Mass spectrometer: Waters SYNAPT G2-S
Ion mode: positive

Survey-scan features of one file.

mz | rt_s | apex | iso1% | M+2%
296.1974 | 8 | 1.9e3 | - | -
760.5818 | 18 | 1.0e5 | 52 | -
782.5640 | 18 | 7.2e4 | 59 | -
786.5972 | 18 | 5.7e4 | - | -
775.4220 | 18 | 5.0e4 | - | -
808.5819 | 18 | 4.1e4 | - | -
723.8639 | 18 | 4.0e4 | - | -
758.5677 | 18 | 3.9e4 | - | -
834.9162 | 18 | 3.8e4 | - | -
723.7969 | 18 | 3.7e4 | - | -
776.9165 | 18 | 3.5e4 | - | -
732.5519 | 18 | 3.3e4 | - | -
768.5876 | 18 | 3.1e4 | - | -
832.4153 | 18 | 2.9e4 | - | -
775.2074 | 18 | 2.8e4 | - | -
710.5071 | 18 | 2.7e4 | - | -
776.8514 | 18 | 2.6e4 | - | -
832.3428 | 18 | 2.6e4 | - | -
788.6100 | 18 | 2.5e4 | - | -
904.4953 | 18 | 2.4e4 | - | -
778.5234 | 18 | 1.9e4 | - | -
709.9321 | 19 | 8.5e4 | - | -
828.0863 | 19 | 8.0e4 | 93 | -
710.0753 | 19 | 7.9e4 | - | -
827.9190 | 19 | 6.6e4 | 123 | -
709.7887 | 19 | 6.5e4 | - | -
710.2173 | 19 | 6.3e4 | - | -
710.3616 | 19 | 4.6e4 | - | -
775.4951 | 19 | 4.5e4 | - | -
308.0904 | 19 | 4.4e4 | - | -
621.3166 | 19 | 3.3e4 | - | -
621.4417 | 19 | 2.9e4 | - | -
709.6475 | 19 | 2.9e4 | - | -
776.9884 | 19 | 2.8e4 | - | -
904.5744 | 19 | 2.4e4 | - | -
792.4079 | 19 | 2.2e4 | - | -
832.4846 | 19 | 2.1e4 | - | -
714.7231 | 19 | 2.1e4 | - | -
904.4111 | 19 | 2.1e4 | - | -
291.0693 | 20 | 7.5e4 | - | -
280.0915 | 20 | 4.0e4 | - | -
514.6765 | 23 | 3.3e4 | - | -
780.4434 | 23 | 2.8e4 | - | -
630.5939 | 23 | 2.8e4 | - | -
614.5998 | 23 | 1.8e4 | - | -
570.6393 | 23 | 1.5e4 | - | -
712.5310 | 23 | 1.2e4 | - | -
554.6416 | 23 | 1.2e4 | - | -
798.5084 | 23 | 1.1e4 | - | -
704.5247 | 23 | 1.1e4 | - | -
668.5224 | 23 | 1.0e4 | - | -
840.4448 | 23 | 8.9e3 | - | -
826.4423 | 23 | 8.6e3 | - | -
612.6012 | 23 | 8.1e3 | - | -
398.7392 | 23 | 7.8e3 | - | -
958.3143 | 23 | 7.2e3 | - | -
256.8204 | 24 | 9.9e4 | - | -
254.8235 | 24 | 7.4e4 | - | -
196.8651 | 24 | 5.7e4 | - | -
198.8620 | 24 | 5.4e4 | - | -
96.9220 | 24 | 4.3e4 | - | -
82.9451 | 24 | 4.2e4 | - | -
430.6959 | 24 | 3.8e4 | - | -
432.6930 | 24 | 3.5e4 | - | -
782.4414 | 24 | 3.5e4 | - | -
632.5899 | 24 | 3.3e4 | - | -
372.7376 | 24 | 2.9e4 | - | -
690.5482 | 24 | 2.8e4 | - | -
490.6515 | 24 | 2.8e4 | - | -
440.7242 | 24 | 2.7e4 | - | -
208.8907 | 24 | 2.6e4 | - | -
382.7661 | 24 | 2.6e4 | - | -
488.6548 | 24 | 2.6e4 | - | -
790.4723 | 24 | 2.6e4 | - | -
606.5689 | 24 | 2.5e4 | - | -
792.4689 | 24 | 2.4e4 | - | -
558.6384 | 24 | 2.4e4 | - | -
374.7347 | 24 | 2.3e4 | - | -
616.5972 | 24 | 2.2e4 | - | -
500.6798 | 24 | 2.1e4 | - | -
442.7217 | 24 | 2.1e4 | - | -
608.5662 | 24 | 2.0e4 | - | -
794.4676 | 24 | 2.0e4 | - | -
138.9067 | 24 | 2.0e4 | - | -
434.6902 | 24 | 2.0e4 | - | -
314.7789 | 24 | 2.0e4 | - | -
786.4372 | 24 | 1.8e4 | - | -
546.6133 | 24 | 1.8e4 | - | -
618.5940 | 24 | 1.8e4 | - | -
200.8591 | 24 | 1.8e4 | - | -
492.6491 | 24 | 1.8e4 | - | -
674.5560 | 24 | 1.7e4 | - | -
788.4753 | 24 | 1.7e4 | - | -
798.4159 | 24 | 1.7e4 | - | -
550.6078 | 24 | 1.7e4 | - | -
428.6989 | 24 | 1.7e4 | - | -
380.7688 | 24 | 1.7e4 | - | -
604.5718 | 24 | 1.6e4 | - | -
734.5104 | 24 | 1.6e4 | - | -
778.4495 | 24 | 1.6e4 | - | -
370.7406 | 24 | 1.6e4 | - | -
664.5277 | 24 | 1.6e4 | - | -
676.5534 | 24 | 1.5e4 | - | -
984.3332 | 24 | 1.5e4 | - | -
560.6361 | 24 | 1.4e4 | - | -
922.3742 | 24 | 1.4e4 | - | -
666.5253 | 24 | 1.4e4 | - | -
140.9035 | 24 | 1.4e4 | - | -
810.4462 | 24 | 1.4e4 | - | -
672.5572 | 24 | 1.4e4 | - | -
316.7761 | 24 | 1.3e4 | - | -
496.6834 | 24 | 1.3e4 | - | -
926.3783 | 24 | 1.3e4 | - | -
610.5636 | 24 | 1.2e4 | - | -
764.4806 | 24 | 1.2e4 | - | -
114.8933 | 24 | 1.2e4 | - | -
590.6047 | 24 | 1.2e4 | - | -
568.6673 | 24 | 1.2e4 | - | -
502.6776 | 24 | 1.1e4 | - | -
796.4660 | 24 | 1.1e4 | - | -
270.7972 | 24 | 1.1e4 | - | -
724.4857 | 24 | 1.1e4 | - | -
684.5827 | 24 | 1.1e4 | - | -
822.4389 | 24 | 1.1e4 | - | -
376.7321 | 24 | 1.1e4 | - | -
736.5090 | 24 | 1.1e4 | - | -
654.5742 | 24 | 1.0e4 | - | -
486.6575 | 24 | 1.0e4 | - | -
446.6699 | 24 | 1.0e4 | - | -
448.6672 | 24 | 1.0e4 | - | -
968.3513 | 24 | 9.7e3 | - | -
552.6046 | 24 | 9.7e3 | - | -
802.4102 | 24 | 9.3e3 | - | -
622.5426 | 24 | 9.3e3 | - | -
388.7111 | 24 | 9.2e3 | - | -
260.8145 | 24 | 9.0e3 | - | -
714.5304 | 24 | 8.8e3 | - | -
506.6255 | 24 | 8.8e3 | - | -
740.5459 | 24 | 8.8e3 | - | -
510.7086 | 24 | 8.6e3 | - | -
504.6283 | 24 | 8.5e3 | - | -
564.5838 | 24 | 8.3e3 | - | -
624.5397 | 24 | 8.2e3 | - | -
640.6196 | 24 | 7.9e3 | - | -
720.4900 | 24 | 7.7e3 | - | -
494.6464 | 24 | 7.6e3 | - | -
322.8105 | 24 | 7.5e3 | - | -
944.3567 | 24 | 7.0e3 | - | -
566.5817 | 24 | 6.9e3 | - | -
824.4448 | 24 | 6.8e3 | - | -
562.5867 | 24 | 6.8e3 | - | -
620.5464 | 24 | 6.7e3 | - | -
450.6642 | 24 | 6.5e3 | - | -
682.4983 | 24 | 6.0e3 | - | -
602.5755 | 24 | 5.4e3 | - | -
80.9482 | 25 | 1.3e5 | - | -
258.8174 | 25 | 4.5e4 | - | -
206.8937 | 25 | 3.9e4 | - | -
498.6826 | 25 | 2.4e4 | - | -
808.4583 | 25 | 2.3e4 | - | -
548.6106 | 25 | 2.2e4 | - | -
556.6410 | 25 | 2.1e4 | - | -
264.8521 | 25 | 1.9e4 | - | -
98.9192 | 25 | 1.9e4 | - | -
384.7632 | 25 | 1.7e4 | - | -
266.8491 | 25 | 1.6e4 | - | -
140.0684 | 25 | 1.6e4 | - | -
156.0422 | 25 | 1.6e4 | - | -
800.5040 | 25 | 1.6e4 | - | -
732.5129 | 25 | 1.6e4 | - | -
438.7267 | 25 | 1.5e4 | - | -
272.7943 | 25 | 1.4e4 | - | -
648.5630 | 25 | 1.3e4 | - | -
730.5156 | 25 | 1.3e4 | - | -
312.7822 | 25 | 1.2e4 | - | -
722.4880 | 25 | 1.1e4 | - | -
768.4787 | 25 | 1.0e4 | - | -
662.5313 | 25 | 1.0e4 | - | -
942.3551 | 25 | 9.8e3 | - | -
998.3119 | 25 | 9.7e3 | - | -
986.3290 | 25 | 9.2e3 | - | -
222.8678 | 25 | 9.0e3 | - | -
882.3950 | 25 | 9.0e3 | - | -
726.4831 | 25 | 8.7e3 | - | -
978.3587 | 25 | 8.7e3 | - | -
390.7084 | 25 | 7.3e3 | - | -
436.6877 | 25 | 6.9e3 | - | -
812.5285 | 25 | 6.3e3 | - | -
224.8649 | 25 | 6.2e3 | - | -
386.7605 | 25 | 6.1e3 | - | -
506.7148 | 25 | 6.0e3 | - | -
562.6333 | 25 | 5.7e3 | - | -
820.4499 | 25 | 5.6e3 | - | -
104.1072 | 26 | 6.5e4 | - | -
216.9225 | 26 | 2.6e4 | - | -
112.8959 | 26 | 2.5e4 | - | -
748.5063 | 26 | 2.4e4 | - | -
750.5055 | 26 | 1.9e4 | - | -
802.4984 | 26 | 1.6e4 | - | -
796.4192 | 26 | 1.5e4 | - | -
